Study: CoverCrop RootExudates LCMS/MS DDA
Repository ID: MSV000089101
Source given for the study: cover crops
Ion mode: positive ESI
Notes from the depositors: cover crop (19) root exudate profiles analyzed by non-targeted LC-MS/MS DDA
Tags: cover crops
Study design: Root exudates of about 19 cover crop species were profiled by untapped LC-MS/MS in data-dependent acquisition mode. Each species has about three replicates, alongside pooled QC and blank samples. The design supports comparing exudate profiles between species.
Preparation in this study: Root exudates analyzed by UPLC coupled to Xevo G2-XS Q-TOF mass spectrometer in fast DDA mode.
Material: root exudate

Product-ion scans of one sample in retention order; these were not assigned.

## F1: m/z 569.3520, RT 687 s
335.172:999 371.225:891 529.276:810 133.085:729 518.839:729 529.056:729 466.300:702 470.324:702 464.952:675 313.179:648 496.821:648 496.321:594 311.301:540 324.041:540

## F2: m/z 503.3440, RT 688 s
117.091:999 175.137:689 118.095:408 100.114:328 79.072:211 99.084:192 59.050:178 328.138:150 255.103:145 88.053:141 483.340:141 176.135:131 349.259:122 203.998:117

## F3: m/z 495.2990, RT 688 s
133.085:999 172.039:454 89.058:452 283.175:325 177.126:310 240.262:288 177.116:250 460.291:242 334.117:235 344.701:212 283.194:204 316.161:197 390.078:197 492.224:182

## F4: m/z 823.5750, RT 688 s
823.583:999 517.339:97 140.067:88 816.836:80 598.049:77 782.404:77 751.367:74 563.721:71 580.306:71 664.582:71 766.544:62 542.899:59 656.331:59 693.504:56

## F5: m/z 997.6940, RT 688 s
250.171:999 647.706:924 460.213:735 769.741:471 952.665:471 509.387:452 953.103:452 421.219:414 867.722:414 749.493:339 916.938:339

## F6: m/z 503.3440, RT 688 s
117.091:999 117.098:442 175.129:161 171.145:129 59.053:124 87.045:106 100.110:101 319.269:98 481.290:96 79.069:91 409.260:66 100.117:60 108.079:60 295.177:55

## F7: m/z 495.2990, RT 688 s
495.299:999 239.156:297 283.264:267 437.787:243 410.175:213 133.089:208 177.114:208 89.063:164 413.211:148 172.029:124 89.058:119 131.068:114 196.100:99 414.205:99

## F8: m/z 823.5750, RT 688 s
823.578:999 581.330:101 565.219:92 778.924:64 293.059:62 547.861:62 624.402:62 806.718:60 81.068:55 622.505:49 468.788:45 545.278:45 678.330:45 233.911:43

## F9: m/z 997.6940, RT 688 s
425.307:999 525.367:431 712.758:420 633.043:318 875.960:261 982.641:261 913.824:238 916.951:238 988.724:238 181.052:227 906.697:216 926.450:216 940.133:216

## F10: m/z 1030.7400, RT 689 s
822.945:999 459.388:891 113.109:702 949.883:675 1013.038:675 900.090:567 1011.482:567 846.903:540 398.992:513 692.707:513 646.846:486 941.863:486 1007.900:486

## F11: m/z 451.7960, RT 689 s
451.801:999 133.097:258 133.085:159 269.161:119 123.119:104 193.123:104 431.289:104 243.104:87 431.266:84 363.238:81 321.169:72 177.110:69 411.279:61 224.083:58

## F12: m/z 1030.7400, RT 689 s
1030.732:999 504.104:34 746.575:33 915.883:32 902.881:27 936.145:25 939.959:23

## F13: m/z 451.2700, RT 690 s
133.095:999 239.150:522 221.134:498 433.292:498 299.733:368 133.088:320 328.828:320 435.381:320 229.054:297 152.081:285 177.109:261 85.105:237 257.109:237 366.792:237

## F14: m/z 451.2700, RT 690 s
89.061:999 133.088:899 249.059:258 409.316:258 148.936:241 430.776:216 275.121:200 247.208:192 405.274:192 446.193:192 151.080:183 239.157:183 115.073:175 409.231:175

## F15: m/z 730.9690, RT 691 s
713.413:999 257.253:769 713.434:621 709.339:596 349.123:546 591.548:496 667.920:496 591.531:472 115.115:447 245.221:447 336.142:447 482.869:447 546.137:447 611.287:447

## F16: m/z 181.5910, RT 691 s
98.963:999 100.962:431 97.044:189 100.957:99 99.967:85 98.992:70 112.961:60 99.980:57 155.084:57 98.901:54 77.036:49 99.964:49 139.080:49

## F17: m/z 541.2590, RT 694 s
519.020:999 288.980:832 365.014:740 479.374:610 449.159:518 95.090:500 175.139:500 370.693:500 374.147:481 504.314:462 133.091:426 167.096:426 462.234:426 305.167:388

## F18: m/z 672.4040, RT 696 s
133.084:999 460.299:904 605.388:761 459.285:714 129.055:690 642.419:690 183.063:642 192.180:642 502.977:595 531.980:595 563.289:595 233.172:571 327.066:571 504.333:571

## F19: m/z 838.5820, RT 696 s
281.105:999 412.148:905 756.958:874 606.198:749 275.194:687 578.390:687 664.451:687 792.555:687 565.384:624 615.267:624 619.040:624 677.141:624 365.274:562 549.010:562

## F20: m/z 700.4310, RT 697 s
700.432:999 402.149:451 111.049:303 437.248:303 643.424:266 414.782:222 296.261:207 401.158:192 437.093:178 619.851:170 642.117:163 301.793:155 376.314:155 636.862:148

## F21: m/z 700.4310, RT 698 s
700.426:999 179.128:539 510.206:456 459.271:387 624.844:373 255.076:359 428.188:345 441.000:318 538.778:304 111.087:290 369.301:290 523.317:290 561.297:290 567.072:290

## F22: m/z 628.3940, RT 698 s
628.393:999 170.085:119 118.097:94 594.866:77 173.118:68 419.271:62 117.093:59 441.326:59 293.088:51 416.896:51 598.389:51 351.011:49 588.438:49 327.199:47

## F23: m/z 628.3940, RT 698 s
628.395:999 415.265:151 339.147:89 265.165:73 173.114:62 606.386:58 235.139:56 423.031:56 606.886:55 373.201:45 449.132:45 545.219:44 492.337:40 426.805:36

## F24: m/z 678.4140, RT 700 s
621.443:999 297.016:965 637.353:866 441.033:799 515.512:732 620.913:732 241.140:699 563.779:699 632.241:666 98.924:632 166.084:632 296.225:599 392.875:599 516.960:599

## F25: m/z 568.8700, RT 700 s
568.862:999 533.311:249 101.061:97 546.212:89 376.856:79 68.052:74 355.209:74 487.346:71 317.047:64 174.049:61 99.117:59 303.993:56 510.220:56 177.111:53

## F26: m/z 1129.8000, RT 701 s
1046.754:999 886.998:882 979.240:852 445.039:705 927.274:705 1002.922:588 1084.497:588 1081.504:558

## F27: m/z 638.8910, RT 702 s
234.191:999 255.235:852 283.270:687 175.132:497 450.284:462 309.275:438 253.222:391 406.245:391 620.883:391 506.358:379 596.434:379 293.177:320 429.293:320 556.940:320

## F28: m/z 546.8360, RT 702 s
471.359:999 525.840:795 464.189:755 376.972:694 140.915:632 363.266:632 529.327:489 97.075:469 175.092:428 223.115:428 337.250:428 117.025:408 178.101:408 501.316:408

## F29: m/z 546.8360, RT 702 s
91.078:999 525.332:818 488.377:600 525.746:600 536.652:581 285.026:545 135.013:527 456.283:436 487.335:436 359.209:418 422.270:418 190.019:381 542.005:381 101.061:363

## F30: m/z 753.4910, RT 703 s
753.499:999 374.850:96 504.901:69 619.974:64 696.404:64 707.331:64 388.752:61 379.102:59 713.325:56 610.985:53 521.810:51 619.889:51 157.113:48

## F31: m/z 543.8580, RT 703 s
314.208:999 117.090:978 60.056:808 129.052:659 448.304:599 175.134:595 335.247:574 206.140:553 81.078:532 323.152:532 157.125:495 157.119:489 256.145:489 414.233:468

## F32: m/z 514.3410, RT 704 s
284.190:999 199.773:557 391.042:508 116.992:377 473.249:377 392.769:360 319.173:344 474.282:344 514.346:344 115.075:328 165.042:311 226.949:311 237.193:311 315.139:295

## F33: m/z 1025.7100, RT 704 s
575.497:999 656.407:365 717.541:317 984.988:250 1014.150:250 684.327:221 887.546:192 737.867:182 731.746:173

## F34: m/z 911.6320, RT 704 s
911.631:999 681.177:49 422.794:40 827.490:37 455.131:36 778.591:36 609.037:35 765.053:33 564.076:32 625.903:32 887.574:32 239.159:30 565.568:30 691.162:29

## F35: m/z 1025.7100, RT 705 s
1025.706:999 509.890:103 554.880:96 731.160:69 882.072:64 766.284:61 935.604:48 502.340:43

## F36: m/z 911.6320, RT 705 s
911.630:999 894.563:221 797.286:76 474.992:71 657.555:71 239.165:68 790.994:68 760.849:66 876.169:66 347.192:63 908.278:63 650.334:55 584.948:53 778.591:50

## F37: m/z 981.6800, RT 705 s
981.670:999 679.137:77 927.155:53 702.592:37 922.456:31 663.562:27 649.894:24 811.710:24 723.232:23 835.128:23 898.253:23 903.474:23 959.627:23 626.090:20

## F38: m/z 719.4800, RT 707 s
594.729:999 701.372:922 472.758:845 485.823:845 703.969:807 131.075:769 308.858:769 379.097:769 570.777:769 683.357:769 578.514:692

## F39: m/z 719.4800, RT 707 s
719.482:999 302.976:140 483.438:124 573.337:108 678.339:99 406.224:85 413.246:78 227.141:71 632.765:62 293.220:55 615.616:55 158.923:53 215.176:46 412.111:46

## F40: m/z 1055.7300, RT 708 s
1055.741:999 729.021:102 965.075:60 270.086:57 764.403:54

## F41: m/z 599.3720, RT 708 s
599.379:999 267.164:215 190.833:119 302.076:116 582.439:105 401.171:79 121.070:76 505.012:76 514.303:76 267.900:73 419.048:68 241.138:59 518.977:59 133.079:57

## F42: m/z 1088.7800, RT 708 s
344.248:999 1048.980:826 758.161:723 923.501:654 962.700:654 1048.003:654 772.748:620

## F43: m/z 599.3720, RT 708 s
525.343:999 313.799:648 115.077:596 315.218:578 508.340:561 421.827:508 389.026:491 245.074:421 554.338:421 83.053:403 259.030:368 177.110:351 412.960:351 526.362:351

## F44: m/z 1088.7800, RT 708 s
1088.778:999 1086.571:80 991.468:69 698.529:66 723.769:66 554.385:63 1000.709:63 1004.778:60 929.760:55 836.909:52 935.878:52 1023.401:52

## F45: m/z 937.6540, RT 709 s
937.642:999 396.308:32 569.181:29 770.936:28 417.015:26 868.930:26 760.787:23 85.030:19 593.993:19 892.533:19 342.202:17

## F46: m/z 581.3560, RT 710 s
581.361:999 412.975:277 283.271:262 343.087:206 540.279:200 545.340:200 410.028:194 169.099:187 265.042:155 366.832:155 323.220:148 554.334:148 225.886:142 277.145:142

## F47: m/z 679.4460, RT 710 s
555.139:999 147.051:906 394.848:767 562.351:720 340.229:697 369.182:697 557.437:674 279.127:651 553.606:651 524.337:627 623.374:511 635.119:488 666.681:488 59.055:465

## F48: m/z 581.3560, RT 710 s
554.381:999 535.416:890 385.201:874 554.363:843 170.008:687 60.058:562 480.796:531 572.385:531 499.962:515 258.094:421 424.254:421 283.265:375 553.311:375 528.418:343

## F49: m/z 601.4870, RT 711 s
293.199:999 292.198:991 353.972:323 521.298:323 241.860:307 251.017:254 518.340:254 107.085:192 407.006:192 379.154:177 109.100:169 288.096:169 96.929:154 329.068:154

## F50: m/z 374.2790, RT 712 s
268.005:999 268.995:300 73.050:270 267.006:225 267.991:187 269.010:110 251.968:100 334.198:100 223.944:85 269.976:76 203.106:66 149.097:61 233.185:59 374.276:59

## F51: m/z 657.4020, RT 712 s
133.092:999 499.878:616 626.916:602 458.823:520 313.286:438 594.320:410 569.960:397 612.506:397 537.301:356 221.136:342 417.254:342 117.095:328 597.359:328 627.239:315

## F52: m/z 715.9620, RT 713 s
715.965:999 557.316:93 403.243:70 418.291:56 642.394:47 339.885:37 363.093:36 289.145:34 257.254:30 697.284:30 634.937:29 669.966:29 505.056:27 266.876:26

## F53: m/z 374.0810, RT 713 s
269.000:999 267.998:668 73.047:446 356.081:261 267.002:260 268.006:231 252.971:166 235.203:94 269.984:91 270.005:91 357.316:88 266.988:85 175.042:80 282.052:80

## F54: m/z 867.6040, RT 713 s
867.604:999 240.873:50 653.476:43 659.429:39 616.874:35 823.268:32 752.842:31 702.706:28 810.050:27 844.949:26 577.807:22 860.026:18 201.864:17 701.327:17

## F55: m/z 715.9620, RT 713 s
648.375:999 462.290:736 117.091:719 502.615:631 133.095:526 624.281:526 643.499:508 399.914:491 131.077:438 367.119:438 372.876:421 164.935:386 303.928:386 585.415:386

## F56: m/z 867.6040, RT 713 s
867.605:999 510.908:51 714.539:32 749.561:32 509.391:28 605.771:25 809.446:24 633.375:23 718.676:23 765.147:22 498.391:21 511.618:21 603.233:21 792.265:21

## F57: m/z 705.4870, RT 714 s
375.243:999 517.283:803 361.133:705 638.022:646 683.456:509 466.789:490 685.493:490 546.345:431 631.332:431 253.101:411 672.438:411 117.087:392 235.157:392 671.970:392

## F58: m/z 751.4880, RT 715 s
721.979:999 399.953:851 210.194:703 581.110:684 650.782:629 414.861:573 655.875:500 323.183:481 415.062:481 704.526:444 514.959:407 560.851:370 577.393:370 668.939:370

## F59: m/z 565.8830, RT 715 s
206.998:999 503.432:999 350.878:793 561.355:793 125.058:735 430.285:735 525.366:705 83.090:676 107.967:646 453.258:617 550.268:617 316.203:588 331.273:588 443.804:588

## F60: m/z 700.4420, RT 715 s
700.439:999 169.091:450 671.954:269 597.398:249 287.270:235 671.469:235 698.755:181 557.050:168 687.663:168 622.134:161 415.211:141 415.917:141 107.967:135 177.116:135
